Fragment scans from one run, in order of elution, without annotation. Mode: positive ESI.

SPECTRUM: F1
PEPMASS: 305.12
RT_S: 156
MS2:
162.86 <4%>
162.88 <4%>
162.97 <5%>
164.93 <5%>
174.13 <6%>
180.52 <7%>
184.02 <4%>
188.89 <5%>
193.09 <4%>
204.11 <6%>
213.17 <7%>
213.93 <6%>
223.94 <4%>
226.10 <4%>
227.01 <6%>
230.45 <6%>
230.96 <5%>
231.06 <6%>
232.93 <4%>
235.17 <5%>
237.88 <5%>
240.99 <4%>
249.83 <4%>
253.94 <5%>
263.16 <5%>
263.24 <4%>
265.20 <6%>
267.18 <3%>
290.12 <6%>
301.94 <4%>
305.16 <100%>
305.21 <14%>
305.25 <5%>
END

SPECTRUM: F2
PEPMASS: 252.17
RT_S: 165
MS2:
65.11 <6%>
101.79 <5%>
109.10 <5%>
119.08 <11%>
131.06 <6%>
136.35 <6%>
140.16 <9%>
149.10 <8%>
154.94 <5%>
155.08 <5%>
162.97 <5%>
165.03 <6%>
179.17 <7%>
186.94 <7%>
190.07 <6%>
194.10 <5%>
198.06 <7%>
200.11 <6%>
204.92 <6%>
210.01 <6%>
214.16 <5%>
215.07 <6%>
215.14 <8%>
216.18 <15%>
217.95 <5%>
231.06 <6%>
231.55 <6%>
232.09 <6%>
233.06 <7%>
234.18 <83%>
235.14 <5%>
235.19 <8%>
237.52 <6%>
250.18 <100%>
252.16 <7%>
252.19 <59%>
END

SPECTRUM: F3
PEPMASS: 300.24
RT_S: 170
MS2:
54.71 <5%>
119.09 <5%>
140.14 <5%>
149.13 <5%>
171.13 <9%>
179.96 <5%>
191.08 <5%>
197.97 <5%>
198.07 <5%>
207.57 <5%>
220.94 <10%>
222.01 <5%>
223.01 <5%>
223.09 <6%>
232.09 <5%>
234.99 <6%>
237.06 <6%>
241.99 <7%>
246.70 <4%>
250.54 <5%>
251.93 <6%>
252.11 <5%>
253.14 <4%>
257.25 <7%>
257.28 <5%>
259.00 <8%>
259.90 <4%>
260.62 <6%>
263.74 <6%>
264.24 <6%>
278.10 <5%>
281.14 <5%>
283.18 <5%>
298.15 <4%>
300.02 <5%>
300.28 <100%>
END

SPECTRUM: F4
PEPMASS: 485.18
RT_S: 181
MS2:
139.87 <24%>
157.99 <19%>
158.08 <27%>
179.58 <18%>
194.05 <19%>
227.14 <22%>
231.18 <19%>
235.13 <22%>
239.14 <22%>
245.18 <19%>
252.14 <19%>
253.15 <18%>
273.10 <23%>
279.83 <19%>
295.93 <25%>
298.03 <22%>
337.24 <19%>
345.63 <25%>
349.09 <18%>
364.08 <22%>
380.88 <23%>
385.29 <19%>
386.02 <19%>
395.28 <18%>
395.47 <22%>
412.28 <27%>
413.27 <30%>
430.29 <100%>
448.30 <54%>
451.23 <19%>
466.19 <19%>
470.28 <55%>
477.41 <23%>
483.17 <25%>
483.20 <22%>
485.24 <67%>
END

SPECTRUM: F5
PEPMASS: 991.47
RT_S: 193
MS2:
181.13 <5%>
197.34 <5%>
226.95 <4%>
245.12 <7%>
281.17 <5%>
381.19 <5%>
424.26 <4%>
427.87 <4%>
442.00 <4%>
584.30 <5%>
627.07 <4%>
627.35 <100%>
627.48 <5%>
628.35 <64%>
629.35 <15%>
629.47 <5%>
630.36 <8%>
696.82 <4%>
786.70 <5%>
787.79 <5%>
836.00 <5%>
867.10 <4%>
END

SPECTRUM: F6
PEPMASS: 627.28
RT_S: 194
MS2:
100.11 <6%>
133.98 <5%>
135.01 <6%>
263.12 <11%>
264.14 <6%>
264.20 <8%>
265.18 <6%>
267.12 <6%>
306.17 <6%>
309.39 <7%>
325.15 <10%>
355.22 <6%>
355.27 <8%>
356.13 <8%>
379.16 <10%>
387.21 <11%>
390.21 <7%>
395.21 <6%>
424.26 <13%>
428.95 <6%>
441.11 <6%>
462.69 <9%>
474.86 <7%>
500.80 <6%>
514.65 <6%>
521.01 <7%>
527.83 <6%>
528.25 <15%>
549.80 <6%>
570.98 <6%>
571.28 <6%>
574.45 <6%>
589.52 <6%>
614.81 <6%>
626.97 <6%>
627.35 <100%>
END

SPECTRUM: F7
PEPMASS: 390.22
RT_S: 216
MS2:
102.09 <7%>
116.06 <8%>
138.09 <8%>
149.02 <8%>
149.10 <9%>
154.97 <8%>
200.58 <9%>
201.11 <8%>
231.91 <17%>
247.10 <9%>
251.88 <7%>
253.13 <7%>
260.02 <8%>
288.91 <8%>
302.92 <8%>
303.12 <7%>
304.08 <7%>
309.92 <7%>
315.16 <10%>
318.66 <8%>
322.91 <9%>
329.18 <8%>
331.94 <8%>
333.20 <7%>
336.16 <8%>
361.00 <9%>
368.98 <7%>
370.39 <9%>
372.86 <8%>
372.99 <7%>
374.22 <9%>
375.22 <8%>
387.17 <8%>
388.31 <8%>
390.19 <9%>
390.26 <100%>
END

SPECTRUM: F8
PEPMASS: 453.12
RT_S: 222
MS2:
55.13 <3%>
156.05 <5%>
173.14 <4%>
214.03 <4%>
214.99 <3%>
235.09 <3%>
241.19 <4%>
246.01 <4%>
264.05 <3%>
265.77 <3%>
274.41 <3%>
275.95 <4%>
281.14 <3%>
317.90 <4%>
319.10 <5%>
334.44 <5%>
348.17 <3%>
351.48 <4%>
352.00 <3%>
371.18 <3%>
373.20 <3%>
374.14 <3%>
374.21 <4%>
378.63 <4%>
385.11 <4%>
386.72 <3%>
391.84 <3%>
401.78 <4%>
415.19 <5%>
420.42 <5%>
429.12 <4%>
430.11 <4%>
450.30 <3%>
451.29 <3%>
453.11 <3%>
453.17 <100%>
END

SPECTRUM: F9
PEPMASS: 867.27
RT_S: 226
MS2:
85.60 <2%>
111.83 <2%>
132.98 <2%>
193.93 <2%>
287.16 <2%>
448.71 <2%>
449.17 <3%>
453.17 <100%>
454.17 <30%>
455.17 <20%>
456.17 <5%>
457.16 <2%>
465.14 <3%>
END

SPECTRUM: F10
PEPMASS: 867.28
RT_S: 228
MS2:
276.44 <3%>
287.16 <3%>
328.74 <4%>
330.18 <6%>
336.11 <3%>
358.49 <5%>
437.20 <7%>
439.11 <5%>
446.62 <3%>
453.17 <100%>
453.28 <3%>
454.17 <24%>
455.17 <16%>
456.16 <5%>
457.16 <2%>
484.88 <4%>
577.15 <4%>
600.86 <4%>
628.35 <3%>
638.99 <3%>
751.94 <4%>
780.43 <4%>
803.16 <3%>
809.02 <4%>
END

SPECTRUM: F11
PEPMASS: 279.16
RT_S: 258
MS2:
101.95 <8%>
124.95 <8%>
133.06 <10%>
136.92 <7%>
145.37 <7%>
158.50 <10%>
161.13 <8%>
162.92 <9%>
167.01 <9%>
169.10 <7%>
180.89 <8%>
193.99 <7%>
202.08 <8%>
204.92 <10%>
209.03 <8%>
214.91 <8%>
216.19 <7%>
219.13 <8%>
219.17 <20%>
221.19 <9%>
224.16 <11%>
226.08 <10%>
235.14 <9%>
243.96 <10%>
244.24 <10%>
246.23 <7%>
249.03 <8%>
254.98 <7%>
258.98 <7%>
262.19 <9%>
262.99 <9%>
277.04 <9%>
277.18 <10%>
279.10 <7%>
279.19 <100%>
279.27 <7%>
END

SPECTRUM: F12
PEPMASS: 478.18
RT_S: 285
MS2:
55.88 <8%>
180.01 <8%>
182.16 <6%>
220.05 <8%>
258.90 <6%>
263.63 <6%>
273.14 <7%>
283.28 <7%>
305.92 <6%>
312.96 <6%>
324.91 <8%>
341.89 <9%>
353.92 <8%>
363.57 <6%>
365.13 <6%>
383.13 <6%>
383.17 <6%>
384.84 <6%>
387.39 <9%>
394.06 <6%>
399.09 <7%>
400.91 <8%>
401.22 <7%>
417.18 <9%>
422.87 <7%>
425.14 <8%>
431.02 <8%>
433.18 <9%>
434.91 <7%>
441.06 <6%>
442.54 <11%>
455.00 <8%>
464.86 <6%>
475.34 <8%>
476.29 <7%>
478.23 <100%>
END

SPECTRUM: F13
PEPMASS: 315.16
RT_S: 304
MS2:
116.07 <12%>
128.63 <5%>
151.12 <8%>
153.10 <6%>
155.11 <7%>
159.04 <9%>
179.97 <7%>
191.20 <6%>
193.93 <5%>
203.07 <7%>
230.84 <5%>
243.15 <6%>
257.01 <7%>
258.10 <5%>
290.31 <5%>
295.16 <6%>
313.17 <11%>
313.20 <9%>
313.24 <7%>
315.00 <5%>
315.19 <100%>
END

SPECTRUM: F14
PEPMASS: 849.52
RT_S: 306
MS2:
153.02 <3%>
189.04 <2%>
291.16 <3%>
309.17 <38%>
310.18 <8%>
315.19 <6%>
327.18 <36%>
328.19 <9%>
329.19 <2%>
345.19 <8%>
579.39 <100%>
580.40 <36%>
581.40 <9%>
585.41 <2%>
END

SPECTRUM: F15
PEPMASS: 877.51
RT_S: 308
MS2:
138.56 <2%>
159.04 <3%>
171.66 <3%>
180.22 <3%>
182.22 <2%>
200.01 <2%>
245.35 <2%>
275.19 <2%>
275.78 <2%>
293.17 <2%>
293.21 <2%>
294.21 <4%>
305.84 <3%>
314.45 <2%>
314.93 <2%>
315.19 <100%>
315.86 <2%>
316.19 <30%>
317.19 <6%>
317.97 <2%>
395.67 <3%>
428.33 <3%>
446.23 <3%>
479.19 <3%>
528.26 <2%>
534.60 <2%>
563.41 <3%>
601.37 <3%>
603.37 <5%>
604.37 <2%>
605.36 <2%>
606.29 <3%>
607.39 <87%>
608.39 <23%>
609.40 <14%>
610.40 <3%>
END

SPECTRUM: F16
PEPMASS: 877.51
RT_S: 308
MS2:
293.21 <2%>
315.19 <100%>
316.20 <20%>
603.38 <5%>
604.38 <3%>
607.39 <74%>
608.34 <3%>
608.40 <25%>
609.40 <6%>
610.40 <2%>
END

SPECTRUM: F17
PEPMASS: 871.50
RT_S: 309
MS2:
66.29 <2%>
172.99 <2%>
189.00 <5%>
191.02 <2%>
199.00 <4%>
204.99 <2%>
314.51 <2%>
314.88 <3%>
315.12 <2%>
315.19 <47%>
317.74 <3%>
326.04 <2%>
326.16 <3%>
327.14 <2%>
327.18 <3%>
329.13 <2%>
331.16 <10%>
332.17 <6%>
333.15 <3%>
445.22 <3%>
446.22 <2%>
464.23 <3%>
595.40 <2%>
596.37 <4%>
597.37 <7%>
598.36 <4%>
599.36 <5%>
600.37 <4%>
601.38 <100%>
602.38 <27%>
603.38 <9%>
604.38 <3%>
605.35 <5%>
607.39 <27%>
607.49 <3%>
608.41 <2%>
END

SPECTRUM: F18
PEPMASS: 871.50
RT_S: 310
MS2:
171.00 <3%>
173.99 <3%>
174.98 <3%>
189.01 <4%>
192.01 <3%>
199.00 <6%>
275.17 <3%>
314.21 <3%>
314.62 <3%>
314.72 <3%>
315.19 <58%>
315.24 <3%>
325.14 <6%>
331.17 <11%>
333.14 <3%>
437.29 <3%>
445.23 <8%>
446.23 <4%>
448.22 <3%>
529.32 <3%>
553.23 <3%>
588.90 <3%>
597.36 <3%>
598.37 <7%>
599.36 <7%>
601.38 <100%>
601.94 <3%>
602.38 <34%>
603.38 <13%>
605.37 <10%>
606.33 <3%>
606.37 <4%>
606.42 <4%>
607.39 <35%>
608.38 <5%>
801.92 <4%>
END

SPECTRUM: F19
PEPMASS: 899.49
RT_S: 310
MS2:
59.74 <7%>
76.62 <11%>
84.49 <11%>
132.21 <8%>
146.11 <11%>
153.03 <9%>
249.12 <9%>
293.20 <9%>
309.17 <13%>
313.78 <12%>
315.10 <19%>
315.19 <100%>
316.19 <15%>
317.20 <9%>
327.19 <10%>
357.15 <55%>
358.15 <12%>
359.14 <13%>
375.18 <7%>
481.12 <8%>
518.18 <8%>
585.46 <10%>
597.36 <8%>
611.33 <7%>
624.42 <8%>
627.36 <23%>
628.38 <14%>
629.36 <15%>
630.37 <12%>
630.42 <8%>
631.39 <15%>
635.36 <8%>
787.01 <8%>
895.49 <7%>
896.56 <7%>
899.59 <21%>
END

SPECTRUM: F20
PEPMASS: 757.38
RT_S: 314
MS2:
217.19 <5%>
315.19 <5%>
367.37 <6%>
371.16 <5%>
441.31 <5%>
444.30 <6%>
507.27 <6%>
560.32 <5%>
570.58 <5%>
589.16 <6%>
596.05 <5%>
607.40 <5%>
615.34 <7%>
625.36 <6%>
644.07 <8%>
680.02 <6%>
692.36 <9%>
695.99 <6%>
709.29 <5%>
714.35 <6%>
731.35 <6%>
757.47 <100%>
END

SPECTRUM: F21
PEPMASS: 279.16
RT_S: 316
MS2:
105.05 <6%>
137.13 <8%>
144.54 <11%>
175.16 <7%>
180.95 <8%>
192.94 <7%>
194.02 <7%>
198.09 <7%>
222.00 <9%>
234.15 <8%>
235.10 <6%>
238.51 <11%>
242.67 <6%>
246.10 <7%>
256.37 <6%>
259.09 <7%>
265.25 <8%>
277.14 <7%>
277.17 <5%>
277.23 <6%>
279.09 <9%>
279.19 <100%>
279.51 <7%>
END

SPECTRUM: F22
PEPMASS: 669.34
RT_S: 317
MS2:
127.04 <6%>
128.96 <5%>
150.97 <6%>
201.07 <7%>
287.13 <8%>
293.20 <7%>
309.18 <5%>
315.19 <16%>
316.20 <5%>
318.11 <5%>
326.27 <5%>
340.13 <8%>
400.17 <6%>
413.26 <4%>
424.77 <5%>
426.12 <5%>
457.24 <5%>
489.78 <5%>
518.36 <6%>
579.39 <5%>
580.41 <6%>
623.35 <8%>
664.15 <6%>
669.28 <5%>
669.35 <4%>
669.42 <100%>
END

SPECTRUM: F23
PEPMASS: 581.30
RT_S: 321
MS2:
126.20 <3%>
174.97 <3%>
186.09 <3%>
187.07 <3%>
189.04 <3%>
201.04 <3%>
206.95 <3%>
255.98 <3%>
256.98 <3%>
279.19 <3%>
291.17 <7%>
295.17 <3%>
301.23 <3%>
304.18 <3%>
309.17 <6%>
310.12 <3%>
310.18 <3%>
311.12 <3%>
312.92 <3%>
315.19 <18%>
327.18 <5%>
333.18 <3%>
345.19 <3%>
390.28 <3%>
407.60 <3%>
494.80 <3%>
498.24 <3%>
539.37 <3%>
543.13 <3%>
546.37 <4%>
564.69 <3%>
565.40 <5%>
578.41 <3%>
579.39 <31%>
581.36 <100%>
581.46 <3%>
END

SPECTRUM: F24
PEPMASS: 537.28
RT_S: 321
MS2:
53.19 <9%>
57.60 <7%>
87.84 <7%>
97.10 <7%>
106.00 <8%>
110.03 <7%>
121.09 <9%>
125.13 <7%>
159.97 <6%>
161.13 <8%>
182.49 <7%>
183.10 <9%>
183.15 <7%>
186.09 <9%>
193.20 <7%>
215.08 <8%>
217.19 <13%>
221.92 <7%>
235.20 <9%>
235.23 <9%>
238.11 <7%>
244.12 <6%>
253.22 <29%>
271.16 <7%>
271.22 <7%>
278.21 <7%>
279.19 <100%>
279.97 <8%>
280.13 <8%>
280.19 <45%>
282.04 <7%>
287.14 <7%>
315.19 <7%>
370.61 <7%>
507.49 <7%>
537.34 <80%>
END

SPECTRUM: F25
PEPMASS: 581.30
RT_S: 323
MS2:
109.11 <2%>
153.02 <3%>
172.07 <2%>
185.08 <2%>
189.05 <2%>
215.09 <2%>
249.09 <2%>
278.22 <3%>
279.19 <2%>
280.20 <3%>
291.16 <3%>
309.18 <3%>
315.19 <9%>
327.01 <2%>
327.19 <3%>
371.16 <2%>
385.59 <2%>
443.16 <2%>
469.24 <2%>
498.52 <3%>
505.13 <2%>
505.78 <2%>
512.25 <2%>
516.63 <3%>
522.18 <2%>
539.10 <2%>
541.13 <2%>
551.80 <2%>
560.70 <2%>
573.37 <2%>
578.41 <2%>
579.04 <2%>
579.39 <18%>
581.07 <2%>
581.14 <3%>
581.37 <100%>
END

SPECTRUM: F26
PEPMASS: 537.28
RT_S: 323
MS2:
95.75 <6%>
107.09 <5%>
109.10 <5%>
119.09 <6%>
133.10 <4%>
139.15 <5%>
153.21 <5%>
171.10 <6%>
175.15 <6%>
183.13 <4%>
235.20 <8%>
253.21 <8%>
267.15 <5%>
271.22 <5%>
277.17 <4%>
279.19 <16%>
280.20 <6%>
283.94 <5%>
295.19 <5%>
308.11 <5%>
314.83 <4%>
442.00 <5%>
481.17 <5%>
489.79 <4%>
522.26 <5%>
535.31 <5%>
537.24 <6%>
537.34 <100%>
537.57 <4%>
END

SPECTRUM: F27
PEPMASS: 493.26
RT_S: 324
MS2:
112.03 <6%>
127.04 <10%>
142.06 <6%>
158.97 <5%>
213.12 <6%>
217.10 <6%>
221.12 <6%>
232.40 <8%>
235.13 <4%>
278.17 <5%>
291.16 <5%>
365.15 <5%>
371.16 <5%>
384.19 <5%>
402.17 <5%>
403.10 <6%>
405.05 <7%>
412.14 <6%>
413.16 <5%>
414.26 <6%>
419.17 <5%>
445.11 <5%>
447.00 <5%>
447.17 <5%>
455.10 <5%>
457.12 <5%>
492.99 <5%>
493.31 <100%>
END

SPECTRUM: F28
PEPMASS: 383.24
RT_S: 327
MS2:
51.02 <4%>
55.95 <5%>
67.21 <5%>
78.31 <4%>
102.78 <4%>
115.08 <4%>
121.06 <6%>
121.09 <4%>
133.09 <4%>
137.59 <4%>
157.12 <4%>
165.09 <7%>
180.41 <4%>
181.02 <4%>
183.10 <7%>
209.12 <8%>
210.12 <6%>
216.92 <4%>
234.73 <4%>
246.86 <4%>
253.04 <4%>
270.51 <4%>
271.15 <100%>
272.16 <25%>
277.22 <5%>
292.02 <4%>
292.09 <4%>
313.65 <5%>
315.19 <19%>
316.19 <12%>
331.19 <4%>
340.20 <4%>
341.15 <5%>
347.37 <6%>
359.20 <4%>
383.28 <9%>
END

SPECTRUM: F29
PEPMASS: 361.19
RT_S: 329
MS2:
195.07 <7%>
216.48 <8%>
217.21 <10%>
234.11 <8%>
245.96 <8%>
257.52 <10%>
274.90 <9%>
285.11 <8%>
314.88 <9%>
318.68 <7%>
320.29 <8%>
323.12 <9%>
334.07 <9%>
343.15 <10%>
361.24 <100%>
361.32 <14%>
END

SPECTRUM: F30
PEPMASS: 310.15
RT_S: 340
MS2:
129.58 <6%>
151.11 <4%>
158.96 <5%>
161.09 <5%>
164.98 <4%>
169.98 <4%>
170.02 <4%>
171.03 <5%>
173.14 <5%>
181.02 <5%>
198.75 <4%>
201.02 <5%>
203.12 <5%>
222.06 <6%>
235.13 <7%>
239.23 <5%>
240.11 <6%>
247.96 <4%>
263.17 <4%>
264.55 <4%>
276.05 <4%>
276.09 <5%>
284.98 <4%>
288.16 <7%>
291.17 <4%>
294.03 <6%>
294.22 <5%>
296.07 <5%>
306.95 <4%>
308.09 <4%>
308.21 <5%>
308.32 <5%>
309.86 <5%>
310.12 <7%>
310.18 <100%>
310.28 <7%>
END

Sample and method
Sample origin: Cyanobacteria
Instrument: maXis
Preparation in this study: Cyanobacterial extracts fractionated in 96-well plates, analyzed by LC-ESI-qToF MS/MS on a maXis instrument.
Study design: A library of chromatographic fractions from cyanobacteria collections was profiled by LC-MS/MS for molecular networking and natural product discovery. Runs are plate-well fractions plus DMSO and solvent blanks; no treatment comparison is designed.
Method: LC-ESI-qToF MS/MS, maXis
Project: Cyanobacteria
